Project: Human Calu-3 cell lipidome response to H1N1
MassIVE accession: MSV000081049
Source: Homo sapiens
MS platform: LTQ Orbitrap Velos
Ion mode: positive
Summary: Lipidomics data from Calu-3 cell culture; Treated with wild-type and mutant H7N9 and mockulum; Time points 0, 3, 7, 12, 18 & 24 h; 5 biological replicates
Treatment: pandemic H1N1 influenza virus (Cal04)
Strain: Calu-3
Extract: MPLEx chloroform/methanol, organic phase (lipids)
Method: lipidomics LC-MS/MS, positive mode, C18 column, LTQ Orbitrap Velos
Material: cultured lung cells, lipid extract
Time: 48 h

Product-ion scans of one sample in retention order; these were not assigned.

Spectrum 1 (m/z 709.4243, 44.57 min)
m/z 184.0016  34.2; 482.4094  100.0; 483.4383  54.7; 585.4910  13.3; 611.2487  12.4; 649.4176  17.3; 651.3871  19.1; 690.7931  20.6; 691.5171  23.6; 692.5160  46.7

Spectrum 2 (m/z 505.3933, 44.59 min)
m/z 193.1199  14.2; 242.1835  12.9; 445.2886  21.2; 459.4546  19.5; 461.3496  11.4; 470.3048  12.5; 487.3694  100.0; 488.3965  56.8; 489.1010  11.3; 496.7861  36.0

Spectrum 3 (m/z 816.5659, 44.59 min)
m/z 124.9359  8.4; 124.9983  5.8; 184.0706  100.0; 185.0746  8.8; 219.1711  9.9; 220.1751  6.5; 461.1963  14.1; 463.2128  18.4; 479.2070  13.5; 481.2234  11.1

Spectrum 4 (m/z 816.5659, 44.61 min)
m/z 184.0885  11.9; 461.1894  88.9; 463.2993  100.0; 479.3489  12.1; 481.3087  10.2; 598.4786  6.2; 631.5121  19.8; 757.6151  11.5; 798.7499  17.0; 799.7733  9.5

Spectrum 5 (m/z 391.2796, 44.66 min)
m/z 71.0927  5.3; 113.0517  23.6; 148.9453  74.0; 166.9431  18.9; 251.0805  3.2; 261.0975  20.9; 279.0615  100.0; 373.2698  6.0

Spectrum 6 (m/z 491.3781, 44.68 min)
m/z 155.0918  11.8; 270.2657  14.0; 417.4171  12.8; 429.1037  11.7; 431.1476  29.5; 433.3058  25.6; 435.1968  13.7; 446.4287  18.9; 473.3999  100.0; 474.3181  22.6

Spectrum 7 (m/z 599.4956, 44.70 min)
m/z 91.0531  20.1; 93.0687  14.4; 95.0844  36.4; 105.0684  18.9; 109.0997  21.7; 119.0840  26.0; 133.0993  17.8; 203.1763  18.7; 313.2692  100.0; 599.4937  41.0

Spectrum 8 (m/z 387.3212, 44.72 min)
m/z 95.0844  100.0; 97.1000  38.4; 103.0529  6.1; 105.0685  47.4; 109.0998  64.9; 111.1153  17.7; 121.0632  17.9; 123.1152  30.7; 137.1306  11.8; 151.1459  3.1

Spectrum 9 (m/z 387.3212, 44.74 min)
m/z 95.0640  3.0; 97.0640  4.4; 105.0194  11.1; 111.0585  3.7; 123.0568  3.4; 137.0188  4.5; 151.0532  2.6; 249.1774  11.0; 267.1868  100.0; 369.2750  8.3

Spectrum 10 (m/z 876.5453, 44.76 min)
m/z 691.7108  63.1; 754.0470  47.0; 769.3917  44.4; 789.6190  67.7; 791.4407  60.4; 816.6719  78.1; 817.6332  100.0; 819.2357  36.7; 858.4187  50.8; 859.2064  44.4

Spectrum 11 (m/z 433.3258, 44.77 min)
m/z 98.9829  100.0; 149.0211  23.6; 208.9500  12.2; 210.9470  14.6

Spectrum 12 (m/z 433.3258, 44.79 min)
m/z 127.0735  12.8; 141.1093  11.1; 148.9926  5.8; 208.8517  8.8; 210.9453  10.9; 275.0268  29.8; 289.0435  32.3; 318.8971  13.5; 320.8713  100.0; 322.8976  73.2

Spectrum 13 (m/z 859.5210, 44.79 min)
m/z 184.0705  100.0; 185.0739  12.1; 262.2489  3.6; 283.0147  56.7; 284.0175  14.3; 285.0186  12.2; 313.2680  7.1; 576.5002  4.2; 577.5009  13.7; 599.4904  5.4

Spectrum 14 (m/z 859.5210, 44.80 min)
m/z 184.0476  16.4; 283.0207  47.4; 284.0025  13.4; 343.2905  13.3; 577.5302  19.3; 598.5288  13.1; 599.5532  100.0; 772.6675  12.3; 841.5413  30.6; 842.4540  11.6

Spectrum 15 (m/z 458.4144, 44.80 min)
m/z 98.0952  3.9; 116.1055  3.0; 156.1360  16.5; 174.1463  100.0; 325.3057  48.9; 440.4035  4.6; 458.4139  57.2

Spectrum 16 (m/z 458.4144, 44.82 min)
m/z 156.0833  4.8; 174.1097  52.6; 325.3163  100.0; 326.3070  3.5; 440.3992  13.1; 441.3420  4.7

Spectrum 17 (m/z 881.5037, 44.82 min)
m/z 203.0496  2.5; 265.0047  4.6; 283.0149  100.0; 313.2693  10.1; 415.2161  2.1; 599.4941  11.2; 621.4765  14.6

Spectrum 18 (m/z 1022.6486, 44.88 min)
m/z 518.5763  41.4; 536.6735  8.1; 599.7487  9.5; 680.6373  6.8; 817.4945  8.2; 860.6602  13.0; 903.6193  100.0; 937.5084  7.7; 1004.7223  84.6; 1005.5818  21.5

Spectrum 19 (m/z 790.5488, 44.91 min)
m/z 184.0067  26.7; 547.4362  15.7; 591.3801  24.2; 605.6613  100.0; 649.7833  21.7; 665.8324  7.7; 731.5161  44.9; 747.4448  17.8; 772.6660  21.9; 773.5366  55.2

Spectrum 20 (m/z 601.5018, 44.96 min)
m/z 203.2346  3.7; 215.2046  2.6; 269.1452  3.5; 270.2993  10.4; 311.2683  2.5; 313.3107  60.4; 314.3001  100.0; 315.2433  43.0; 345.1927  2.6; 583.5609  11.4

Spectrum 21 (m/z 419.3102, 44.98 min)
m/z 117.0684  5.0; 135.0785  6.3; 147.1144  20.4; 148.1178  9.6; 149.0211  100.0; 149.1221  10.1; 228.9986  13.1; 230.0032  9.1; 231.0030  13.5; 363.0959  5.4

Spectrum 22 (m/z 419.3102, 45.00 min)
m/z 127.1103  36.1; 149.0396  20.3; 275.0874  100.0; 293.1411  29.9; 303.2463  4.7; 337.1215  4.0; 359.2424  3.8; 363.1713  11.1; 401.2696  11.8; 402.3633  4.4

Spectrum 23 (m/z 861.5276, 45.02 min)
m/z 283.1266  31.9; 523.2936  55.8; 601.6491  100.0; 676.7307  52.9; 773.7870  32.1; 774.6724  75.6; 776.4236  27.4; 803.7052  29.9; 816.6426  37.6; 843.5688  75.0

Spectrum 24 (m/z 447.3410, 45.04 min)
m/z 99.1252  7.4; 141.0138  46.0; 149.0232  5.0; 166.9812  4.5; 289.0828  46.9; 307.1365  100.0; 429.4712  2.0

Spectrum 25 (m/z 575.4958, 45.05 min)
m/z 95.0843  60.7; 97.0999  16.8; 109.0997  40.7; 121.0995  22.3; 123.1152  24.2; 135.1149  17.9; 137.1305  12.7; 239.2332  11.0; 263.2330  13.0; 575.4949  100.0

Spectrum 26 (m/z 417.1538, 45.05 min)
m/z 147.1147  11.7; 161.1302  1.4; 189.1609  2.0; 215.1398  3.4; 223.0485  4.0; 228.9991  17.5; 279.1105  4.6; 305.0294  4.1; 361.0915  8.7; 417.1530  100.0

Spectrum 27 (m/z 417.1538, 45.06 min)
m/z 215.0946  17.3; 222.9833  19.7; 228.9467  14.5; 271.2631  6.7; 279.0424  59.3; 304.9803  28.8; 335.1321  71.5; 361.0828  100.0; 399.1833  8.0; 417.1550  67.4

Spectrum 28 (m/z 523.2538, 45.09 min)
m/z 107.0478  48.0; 117.0683  6.0; 131.0475  7.3; 131.0838  22.2; 133.0631  4.6; 144.0550  5.2; 145.0627  5.3; 159.0186  26.1; 159.0782  100.0; 215.0800  6.7

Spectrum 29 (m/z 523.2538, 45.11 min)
m/z 130.9717  8.2; 140.9813  4.5; 143.9225  2.6; 158.9673  100.0; 215.0158  47.2; 253.0533  35.9; 271.0968  2.4; 467.2675  4.2; 504.7401  2.4; 505.3635  7.7

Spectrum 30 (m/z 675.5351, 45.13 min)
m/z 184.0050  100.0; 587.2720  2.3; 657.4866  15.7

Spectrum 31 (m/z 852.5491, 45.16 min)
m/z 416.2815  39.9; 467.1513  19.4; 510.2899  22.7; 634.3320  54.3; 667.8336  18.9; 762.7756  22.0; 765.4470  79.4; 793.6367  91.1; 794.4349  22.3; 834.5497  100.0

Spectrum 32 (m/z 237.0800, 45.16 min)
m/z 116.9665  100.0; 134.9767  10.5; 152.9870  3.1; 195.0332  78.7; 237.0786  2.0

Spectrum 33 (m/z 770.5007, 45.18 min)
m/z 184.0706  14.0; 219.1708  0.7; 334.1714  8.9; 552.3349  25.3; 770.4991  100.0

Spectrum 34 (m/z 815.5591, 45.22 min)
m/z 184.1120  57.7; 185.0200  23.7; 545.4316  27.3; 632.1881  24.4; 693.5804  28.3; 711.2787  23.9; 781.8673  62.2; 785.5168  32.7; 797.6936  100.0; 798.4280  25.2

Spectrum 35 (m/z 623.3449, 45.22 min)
m/z 225.0640  6.9; 226.0674  6.2; 229.0953  6.4; 230.0991  5.3; 239.0797  6.3; 240.0831  7.6; 415.1743  5.4; 416.1774  13.1; 417.1800  12.3; 623.3461  100.0

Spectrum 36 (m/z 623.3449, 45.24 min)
m/z 226.0553  20.9; 239.0712  18.9; 339.3204  25.5; 415.2570  28.7; 416.1660  100.0; 417.1443  87.7; 434.3114  11.6; 481.0937  24.2; 510.2612  11.8; 567.2533  36.9

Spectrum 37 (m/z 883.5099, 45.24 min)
m/z 184.0706  4.9; 265.0043  4.1; 283.0150  100.0; 284.0185  30.6; 285.0195  19.6; 313.2696  5.9; 314.2731  5.9; 601.5012  10.2; 622.4801  5.1; 623.4827  15.5

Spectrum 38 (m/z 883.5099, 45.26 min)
m/z 283.0291  18.8; 284.0090  7.7; 285.0110  4.6; 600.6528  2.5; 601.6567  8.0; 621.5361  23.9; 622.5486  34.9; 623.5315  100.0; 641.6138  3.5

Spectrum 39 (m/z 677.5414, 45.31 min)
m/z 184.0709  100.0; 185.0745  28.5; 186.0751  13.1

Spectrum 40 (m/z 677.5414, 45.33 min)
m/z 183.9567  100.0; 184.9965  30.2; 186.0869  12.5; 310.2734  2.2; 641.5432  2.4; 659.6815  21.5

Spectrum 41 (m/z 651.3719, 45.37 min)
m/z 184.0764  9.1; 267.8808  8.1; 286.9620  10.4; 323.2156  9.2; 369.4506  11.0; 539.3521  12.7; 595.3025  100.0; 607.4583  9.2; 633.5667  20.6; 634.4048  8.5

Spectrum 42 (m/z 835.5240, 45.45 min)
m/z 94.8652  4.7; 178.1532  5.4; 184.0706  100.0; 207.9940  14.7; 331.0736  4.7; 405.8678  5.1; 409.9749  5.0; 539.2713  6.0; 665.6066  4.9; 749.4868  12.2

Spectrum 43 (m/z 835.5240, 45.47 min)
m/z 618.4178  24.3; 651.5874  59.3; 722.5934  18.1; 738.6604  31.4; 749.4946  76.1; 762.7251  18.4; 777.6417  100.0; 780.4692  26.4; 818.6522  80.9; 820.5535  36.3

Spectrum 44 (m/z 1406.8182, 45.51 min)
m/z 550.1155  9.0; 685.5262  40.5; 806.5940  13.7; 897.5242  31.0; 1048.9507  21.1; 1049.7690  34.0; 1121.7094  31.2; 1150.1774  36.3; 1354.9406  100.0; 1388.9818  75.6

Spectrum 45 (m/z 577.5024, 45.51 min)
m/z 95.0843  100.0; 96.0876  26.8; 97.0998  24.7; 107.0841  19.1; 109.0997  60.3; 110.1030  22.1; 121.0995  29.6; 123.1152  32.1; 135.1148  24.5; 577.5014  53.3

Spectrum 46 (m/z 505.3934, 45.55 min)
m/z 333.4152  14.8; 411.3425  17.0; 445.2660  29.6; 447.1509  23.8; 469.7317  40.5; 473.3479  17.1; 487.4709  87.6; 488.4547  100.0; 496.5603  51.6; 497.5117  40.6

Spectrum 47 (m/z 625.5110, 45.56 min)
m/z 91.0532  35.4; 93.0688  27.3; 95.0844  70.9; 105.0686  28.7; 109.0998  41.3; 119.0841  37.7; 121.0996  36.4; 133.0993  29.1; 339.2846  100.0; 625.5097  72.3

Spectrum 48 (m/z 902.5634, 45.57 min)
m/z 144.0767  4.3; 158.8134  4.0; 184.0706  32.0; 261.2025  5.9; 286.9861  100.0; 421.1596  4.5; 461.1936  5.0; 501.3942  4.4; 679.2697  4.8; 817.4872  20.7

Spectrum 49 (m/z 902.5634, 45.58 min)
m/z 286.9979  100.0; 603.4608  8.7; 639.5778  8.7; 782.7656  12.2; 817.5846  11.3; 842.8862  8.5; 844.6039  13.7; 870.5391  10.3; 884.6539  29.7; 894.1459  9.2

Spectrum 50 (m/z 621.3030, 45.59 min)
m/z 215.1398  13.3; 223.0486  14.2; 271.2018  26.6; 279.1106  20.4; 335.1727  13.5; 415.1741  15.7; 433.1480  41.5; 453.1167  15.7; 509.1777  26.3; 621.2943  100.0

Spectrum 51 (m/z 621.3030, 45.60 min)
m/z 239.0566  6.9; 241.1945  7.6; 271.2365  16.5; 279.1045  6.5; 295.1597  7.5; 335.1948  16.4; 415.2108  51.1; 433.1322  50.9; 509.2068  52.8; 565.2620  100.0

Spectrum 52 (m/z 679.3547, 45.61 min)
m/z 124.9994  3.5; 184.0703  100.0; 185.0737  25.2; 186.0746  26.9; 187.0786  4.5; 307.2595  6.2; 309.2741  23.0; 310.2782  3.6; 311.2874  3.3; 607.1149  3.1

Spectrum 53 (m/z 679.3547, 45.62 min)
m/z 184.0704  66.3; 186.0330  16.3; 309.1357  50.0; 387.1354  19.5; 505.4439  21.2; 560.7699  17.3; 623.3780  16.7; 634.7802  15.1; 661.3284  100.0; 662.5261  50.0

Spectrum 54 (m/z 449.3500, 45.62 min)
m/z 149.0213  18.0; 150.0249  15.2; 151.0249  4.8; 226.8875  1.9; 311.1205  1.7; 399.7405  1.9; 438.6548  1.9; 449.3542  100.0

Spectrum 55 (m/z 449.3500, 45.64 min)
m/z 99.0469  19.5; 141.0821  83.7; 142.1105  62.4; 289.1411  36.8; 290.1689  79.3; 291.1467  100.0; 308.1588  89.8; 309.2094  67.7; 431.3356  50.8; 432.2925  20.6

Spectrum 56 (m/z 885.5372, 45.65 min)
m/z 184.0705  100.0; 185.0734  10.8; 269.2214  4.4; 283.0162  11.0; 287.2328  7.8; 339.2858  10.4; 369.2741  4.5; 625.5082  26.4; 694.2836  3.5; 741.2107  3.6

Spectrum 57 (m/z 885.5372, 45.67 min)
m/z 183.9777  7.1; 343.3206  8.7; 547.3824  8.4; 603.3501  11.6; 625.5249  100.0; 731.5502  7.1; 793.6046  8.3; 811.4742  8.2; 829.5275  6.3; 867.4895  21.5

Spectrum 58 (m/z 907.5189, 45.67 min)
m/z 203.0495  2.2; 265.0047  4.2; 283.0149  100.0; 339.2846  7.4; 441.2318  2.1; 625.5098  10.8; 647.4914  15.3; 665.5027  2.1

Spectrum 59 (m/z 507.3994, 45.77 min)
m/z 225.0764  12.6; 253.0081  10.3; 413.3144  10.6; 447.2628  17.9; 449.3780  20.6; 451.2247  10.0; 471.3836  10.1; 489.4588  100.0; 490.4513  18.0; 498.6629  18.0

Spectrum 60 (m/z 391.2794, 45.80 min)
m/z 113.0544  17.6; 149.0095  51.1; 167.0767  12.8; 251.1395  27.3; 279.2056  64.3; 295.2680  12.1; 300.7037  15.1; 331.1075  18.7; 373.2776  100.0; 382.6671  15.8
